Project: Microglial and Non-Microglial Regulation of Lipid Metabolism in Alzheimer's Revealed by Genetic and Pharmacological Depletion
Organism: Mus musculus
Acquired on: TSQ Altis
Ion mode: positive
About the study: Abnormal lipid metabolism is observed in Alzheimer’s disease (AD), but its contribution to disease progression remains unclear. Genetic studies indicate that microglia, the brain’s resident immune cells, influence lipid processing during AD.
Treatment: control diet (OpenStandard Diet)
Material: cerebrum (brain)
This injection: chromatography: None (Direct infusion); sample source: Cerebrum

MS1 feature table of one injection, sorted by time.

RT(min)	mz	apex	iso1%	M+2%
0.28	536.3	2.8e5	-	-
0.28	523.8	2.6e5	-	-
0.30	920.7	5.0e5	-	-
0.30	998.2	2.8e5	-	-
0.30	726.8	2.5e5	-	-
0.30	626.8	2.3e5	-	-
0.30	948.5	2.2e5	-	-
0.32	928.8	3.5e5	-	-
0.32	875.3	3.3e5	83	-
0.32	988.2	2.8e5	-	-
0.32	892.1	2.5e5	-	-
0.33	810.6	1.5e6	-	-
0.33	977.4	3.3e5	-	-
0.33	862.9	3.1e5	-	-
0.33	934.3	2.8e5	-	-
0.33	665.2	2.6e5	-	-
0.33	938.4	2.6e5	-	-
0.33	949.3	2.3e5	-	-
0.35	699.6	5.2e5	-	-
0.35	969.8	4.1e5	-	-
0.35	532.3	3.9e5	-	-
0.35	925.0	3.8e5	-	-
0.35	557.3	3.7e5	-	-
0.35	944.0	3.3e5	-	-
0.35	551.0	3.2e5	-	-
0.35	881.4	3.1e5	-	-
0.35	639.3	3.1e5	-	-
0.35	979.7	2.7e5	-	-
0.35	650.4	2.6e5	-	-
0.35	656.0	2.5e5	-	-
0.35	898.2	2.5e5	-	-
0.35	965.4	2.5e5	-	-
0.35	952.1	2.4e5	87	-
0.37	903.7	7.3e5	-	-
0.37	675.2	5.5e5	-	-
0.37	544.0	4.4e5	-	-
0.37	609.8	3.1e5	-	-
0.37	607.7	2.5e5	-	-
0.37	972.4	2.5e5	-	-
0.37	984.5	2.5e5	-	-
0.37	991.6	2.4e5	87	-
0.37	954.3	2.4e5	-	-
0.37	950.4	2.3e5	-	-
0.38	778.0	6.4e5	-	-
0.38	637.0	3.0e5	-	-
0.38	880.0	2.8e5	-	-
0.38	651.1	2.3e5	-	-
0.40	664.5	6.1e5	-	-
0.40	877.6	3.4e5	-	-
0.40	638.5	2.8e5	-	-
0.40	871.1	2.3e5	-	-
0.42	625.1	3.0e5	-	-
0.42	634.8	3.0e5	-	-
0.42	563.8	2.2e5	-	-
0.42	668.3	2.2e5	-	-
0.43	510.9	3.6e5	-	-
0.43	561.1	3.3e5	-	-
0.43	873.0	2.9e5	-	-
0.43	958.5	2.4e5	-	-
0.43	920.4	2.2e5	-	-
0.43	917.3	2.2e5	-	-
0.45	915.8	8.5e5	45	-
0.45	878.0	2.6e5	-	-
0.45	955.3	2.3e5	-	-
0.45	923.1	2.2e5	-	-
0.47	551.0	5.6e5	-	-
0.47	677.9	4.4e5	-	-
0.47	551.7	4.2e5	-	-
0.47	967.4	2.3e5	-	-
0.48	947.9	4.3e5	-	-
0.48	748.8	3.5e5	-	-
0.48	641.1	3.2e5	-	-
0.48	907.3	2.6e5	-	-
0.50	884.8	4.2e5	-	-
0.50	882.6	4.0e5	-	-
0.50	716.9	3.5e5	-	-
0.50	971.9	3.0e5	-	-
0.50	643.9	2.9e5	-	-
0.50	964.7	2.4e5	-	-
0.50	623.0	2.4e5	-	-
0.50	980.6	2.4e5	-	-
0.50	983.0	2.3e5	-	-
0.50	686.2	2.3e5	-	-
0.50	926.0	2.2e5	-	-
0.50	610.5	2.2e5	-	-
0.52	672.5	1.0e6	-	-
0.52	555.7	2.7e5	-	-
0.52	965.7	2.6e5	-	-
0.52	908.1	2.4e5	-	-
0.53	698.5	3.0e5	-	-
0.53	975.1	2.5e5	-	-
0.53	992.5	2.3e5	97	-
0.55	891.7	1.3e6	-	-
0.55	713.1	5.7e5	-	-
0.55	699.5	4.3e5	-	-
0.55	960.1	2.4e5	-	-
0.55	656.9	2.3e5	-	-
0.57	880.6	6.3e5	79	-
0.57	674.6	5.7e5	-	-
0.57	685.8	4.7e5	-	-
0.57	561.4	4.6e5	-	-
0.57	957.6	3.0e5	-	-
0.57	942.4	2.6e5	-	-
0.57	894.3	2.6e5	-	-
0.58	863.7	3.6e5	-	-
0.58	938.4	3.6e5	-	-
0.58	901.0	3.1e5	-	-
0.58	844.4	3.0e5	-	-
0.58	949.8	2.8e5	91	-
0.58	553.7	2.7e5	-	-
0.58	898.3	2.5e5	-	-
0.58	929.3	2.4e5	-	-
0.58	540.4	2.3e5	-	-
0.58	965.5	2.3e5	-	-
0.60	567.4	1.2e6	-	-
0.60	566.6	9.2e5	-	-
0.60	675.4	5.9e5	-	-
0.60	565.7	5.7e5	-	-
0.60	591.3	3.1e5	-	-
0.60	698.8	2.9e5	-	-
0.60	609.7	2.8e5	-	-
0.60	990.7	2.5e5	-	-
0.60	533.6	2.4e5	-	-
0.62	896.0	4.0e5	-	-
0.62	994.7	3.2e5	-	-
0.62	886.3	3.0e5	-	-
0.62	873.0	2.9e5	-	-
0.62	874.5	2.8e5	-	-
0.62	959.7	2.8e5	-	-
0.62	664.9	2.6e5	-	-
0.62	671.9	2.6e5	-	-
0.62	624.2	2.6e5	-	-
0.62	561.8	2.4e5	-	-
0.63	649.5	8.1e5	-	-
0.63	941.1	3.0e5	-	-
0.63	985.5	2.9e5	-	-
0.63	997.0	2.9e5	-	-
0.63	952.1	2.2e5	-	-
0.65	837.7	8.0e5	-	-
0.65	997.6	4.2e5	83	-
0.65	944.9	2.9e5	-	-
0.65	921.6	2.9e5	-	-
0.65	918.2	2.9e5	-	-
0.65	925.3	2.7e5	-	-
0.65	985.9	2.6e5	-	-
0.65	996.3	2.6e5	-	-
0.65	961.6	2.6e5	-	-
0.65	910.0	2.4e5	-	-
0.65	920.7	2.4e5	-	-
0.65	529.7	2.3e5	-	-
0.67	598.4	3.5e5	-	-
0.67	668.5	3.3e5	-	-
0.67	881.3	2.8e5	-	-
0.67	983.9	2.7e5	-	-
0.67	877.2	2.4e5	-	-
0.67	667.8	2.2e5	-	-
0.68	911.6	3.5e5	-	-
0.68	928.8	2.8e5	-	-
0.68	638.2	2.2e5	-	-
0.70	573.5	2.6e6	-	-
0.70	904.1	4.3e5	-	-
0.70	733.2	3.4e5	-	-
0.70	916.8	3.3e5	-	-
0.70	906.7	2.7e5	-	-
0.70	847.0	2.2e5	-	-
0.72	678.3	7.0e5	-	-
0.72	969.4	4.4e5	53	-
0.72	970.9	4.1e5	-	-
0.72	981.4	2.7e5	-	-
0.72	893.4	2.6e5	-	-
0.72	927.4	2.6e5	-	-
0.72	931.5	2.4e5	-	-
0.73	597.0	4.7e5	-	-
0.73	899.4	3.8e5	-	-
0.73	625.4	3.6e5	-	-
0.73	513.3	3.3e5	-	-
0.73	992.9	2.7e5	-	-
0.73	907.4	2.5e5	-	-
0.73	957.0	2.3e5	-	-
0.73	980.0	2.2e5	-	-
0.73	541.8	2.2e5	-	-
0.75	712.5	8.5e5	-	-
0.75	567.5	5.7e5	-	-
0.75	595.1	3.9e5	-	-
0.75	657.8	3.7e5	-	-
0.75	716.4	3.3e5	-	-
0.75	673.8	2.8e5	-	-
0.75	972.8	2.6e5	-	-
0.75	994.3	2.4e5	-	-
0.75	960.8	2.3e5	-	-
0.75	925.0	2.3e5	-	-
0.77	611.0	6.7e5	-	-
0.77	610.4	4.3e5	-	-
0.77	589.7	3.6e5	-	-
0.77	943.5	3.0e5	-	-
0.77	878.7	2.9e5	-	-
0.77	607.0	2.9e5	-	-
0.77	540.9	2.7e5	-	-
0.77	936.9	2.6e5	-	-
0.77	988.9	2.5e5	-	-
0.77	958.0	2.3e5	-	-
0.78	591.6	5.3e5	-	-
0.78	929.8	3.0e5	-	-
0.78	544.0	2.7e5	-	-
0.78	935.1	2.3e5	-	-
0.80	853.7	8.0e5	-	-
0.80	955.8	3.0e5	-	-
0.80	926.8	2.9e5	-	-
0.80	967.6	2.8e5	-	-
0.80	562.4	2.8e5	-	-
0.80	908.9	2.7e5	-	-
0.80	987.5	2.6e5	-	-
0.80	964.4	2.3e5	-	-
0.82	749.7	5.4e5	-	-
0.82	988.6	3.5e5	83	-
0.82	567.2	3.4e5	-	-
0.82	638.6	2.8e5	-	-
0.82	652.5	2.8e5	-	-
0.82	878.3	2.8e5	-	-
0.82	879.4	2.5e5	-	-
0.82	961.9	2.5e5	-	-
0.83	598.6	7.1e5	-	-
0.83	852.2	5.5e5	-	-
0.83	948.9	2.7e5	-	-
0.83	993.4	2.5e5	-	-
0.83	952.5	2.3e5	-	-
0.85	700.5	1.5e6	-	-
0.85	699.6	1.0e6	-	-
0.85	531.1	3.2e5	-	-
0.85	825.4	2.8e5	-	-
0.85	946.1	2.7e5	-	-
0.85	707.0	2.7e5	-	-
0.85	966.2	2.5e5	-	-
0.85	921.6	2.5e5	-	-
0.85	539.6	2.3e5	-	-
0.85	973.1	2.3e5	-	-
0.87	941.6	3.2e5	-	-
0.87	577.7	2.8e5	-	-
0.87	979.5	2.6e5	-	-
0.87	844.4	2.5e5	-	-
0.89	671.6	4.1e5	-	-
0.89	645.0	3.3e5	-	-
0.89	894.8	2.9e5	-	-
0.89	702.5	2.6e5	-	-
0.89	636.7	2.5e5	-	-
0.89	950.5	2.4e5	-	-
0.90	666.6	7.6e5	-	-
0.90	667.4	6.2e5	-	-
0.90	886.8	5.1e5	-	-
0.90	665.4	4.3e5	-	-
0.90	619.6	4.0e5	-	-
0.90	824.7	3.7e5	-	-
0.90	639.4	3.6e5	-	-
0.90	571.7	3.5e5	-	-
0.90	931.0	3.2e5	-	-
0.90	906.0	2.7e5	-	-
0.90	920.2	2.6e5	-	-
0.90	995.9	2.6e5	-	-
0.90	685.0	2.5e5	-	-
0.90	990.5	2.4e5	-	-
0.92	531.4	5.7e5	-	-
0.92	749.3	4.3e5	-	-
0.92	674.7	3.5e5	-	-
0.92	996.9	2.8e5	-	-
0.92	921.9	2.7e5	-	-
0.92	580.2	2.5e5	-	-
0.92	877.1	2.5e5	-	-
0.92	563.7	2.5e5	-	-
0.92	656.1	2.4e5	-	-
0.94	852.6	5.8e5	-	-
0.94	538.6	4.8e5	-	-
0.94	550.9	4.1e5	-	-
0.94	515.5	3.6e5	-	-
0.94	977.4	3.6e5	70	-
0.94	699.8	3.4e5	-	-
0.94	528.1	3.0e5	-	-
0.94	552.0	2.5e5	-	-
0.94	542.5	2.2e5	-	-
0.95	593.5	3.9e5	-	-
0.95	947.7	3.7e5	64	-
0.95	581.0	3.4e5	-	-
0.95	862.6	3.3e5	-	-
0.95	967.9	2.8e5	-	-
0.95	953.9	2.7e5	-	-
0.97	609.4	6.5e5	-	-
0.97	592.4	3.0e5	-	-
0.97	625.1	2.8e5	-	-
0.97	677.9	2.8e5	-	-
0.97	946.7	2.5e5	-	-
0.97	982.8	2.5e5	-	-
0.97	960.4	2.3e5	-	-
0.99	744.7	4.8e5	-	-
0.99	991.8	4.7e5	89	-
0.99	828.1	4.0e5	-	-
0.99	721.6	4.0e5	-	-
0.99	822.4	3.7e5	-	-
0.99	858.8	3.6e5	-	-
0.99	687.9	2.8e5	-	-
0.99	928.3	2.8e5	-	-
0.99	903.3	2.3e5	80	-
1.00	607.5	5.2e5	-	-
1.00	617.1	5.0e5	-	-
1.00	950.8	3.3e5	-	-
1.00	923.5	2.6e5	-	-
1.00	641.1	2.5e5	-	-
1.00	948.0	2.5e5	-	-
5.02	853.4	4.5e5	-	-
5.02	638.1	3.4e5	-	-
5.02	938.6	2.2e5	-	-
5.04	930.8	2.6e5	-	-
5.05	729.6	6.8e5	-	-
5.05	874.0	3.7e5	-	-
5.05	875.3	3.2e5	-	-
5.05	878.0	2.5e5	-	-
5.06	747.9	4.2e5	-	-
5.06	880.2	2.2e5	-	-
5.08	931.4	2.5e5	-	-
5.08	917.4	2.4e5	-	-
5.08	720.0	2.3e5	-	-
5.09	918.7	4.2e5	-	-
5.09	920.7	3.5e5	-	-
5.09	883.0	2.7e5	-	-
5.09	642.9	2.6e5	-	-
5.09	986.6	2.4e5	-	-
5.09	864.3	2.3e5	-	-
5.10	872.7	3.2e5	-	-
5.10	969.6	2.5e5	-	-
5.10	639.1	2.3e5	-	-
5.12	826.7	8.2e5	-	-
5.12	827.7	7.2e5	-	-
5.12	627.2	3.9e5	-	-
5.12	687.9	3.9e5	-	-
5.12	886.6	2.9e5	-	-
5.13	898.2	2.4e5	-	-
5.13	918.3	2.2e5	87	-
5.14	996.5	3.2e5	-	-
5.14	916.2	3.1e5	-	-
5.16	896.2	2.6e5	-	-
5.17	621.3	7.7e5	-	-
5.17	959.6	3.2e5	80	-
5.17	990.9	2.3e5	-	-
5.18	943.7	4.4e5	80	-
5.18	854.4	3.1e5	-	-
5.20	645.1	3.4e5	-	-
5.20	691.2	2.3e5	-	-
5.20	928.0	2.2e5	-	-
5.21	656.4	3.6e5	-	-
5.21	657.1	3.0e5	-	-
5.21	846.1	2.8e5	-	-
5.21	894.1	2.5e5	-	-
5.21	961.4	2.5e5	-	-
5.21	847.1	2.5e5	-	-
5.21	923.7	2.5e5	-	-
5.21	949.7	2.2e5	-	-
5.21	910.0	2.2e5	-	-
5.22	962.1	2.4e5	-	-
5.24	746.3	5.4e5	-	-
5.24	634.2	3.1e5	-	-
5.24	651.1	2.9e5	-	-
5.24	651.9	2.7e5	-	-
5.24	997.3	2.6e5	-	-
5.25	723.3	5.7e5	-	-
5.25	876.0	3.3e5	-	-
5.25	607.3	3.1e5	-	-
5.25	868.1	2.8e5	-	-
5.25	700.2	2.5e5	-	-
5.26	953.8	3.2e5	-	-
5.26	930.2	2.2e5	-	-
5.28	670.9	3.0e5	-	-
5.28	932.4	2.3e5	-	-
5.28	668.7	2.2e5	-	-
5.29	688.3	4.5e5	-	-
5.29	636.1	3.4e5	-	-
5.29	643.2	3.3e5	-	-
5.29	917.1	2.5e5	-	-
5.29	965.1	2.4e5	-	-
5.29	926.8	2.3e5	-	-
5.29	640.6	2.3e5	-	-
5.30	988.3	2.9e5	-	-
5.30	883.2	2.8e5	-	-
5.30	716.0	2.7e5	-	-
5.30	901.1	2.7e5	-	-
5.30	987.5	2.6e5	-	-
5.30	858.5	2.3e5	-	-
5.30	624.9	2.2e5	-	-
5.30	862.0	2.2e5	-	-
5.32	870.2	3.2e5	-	-
5.32	896.2	2.9e5	-	-
5.32	942.5	2.5e5	-	-
5.33	867.7	9.9e5	21	-
5.33	729.1	2.9e5	-	-
5.33	923.3	2.4e5	-	-
5.33	975.7	2.4e5	94	-
5.33	667.2	2.2e5	-	-
5.34	925.7	5.6e5	43	-
5.34	866.6	3.2e5	-	-
5.34	872.4	3.2e5	-	-
5.34	895.4	3.1e5	-	-
5.34	996.1	2.3e5	99	-
5.34	611.8	2.2e5	-	-
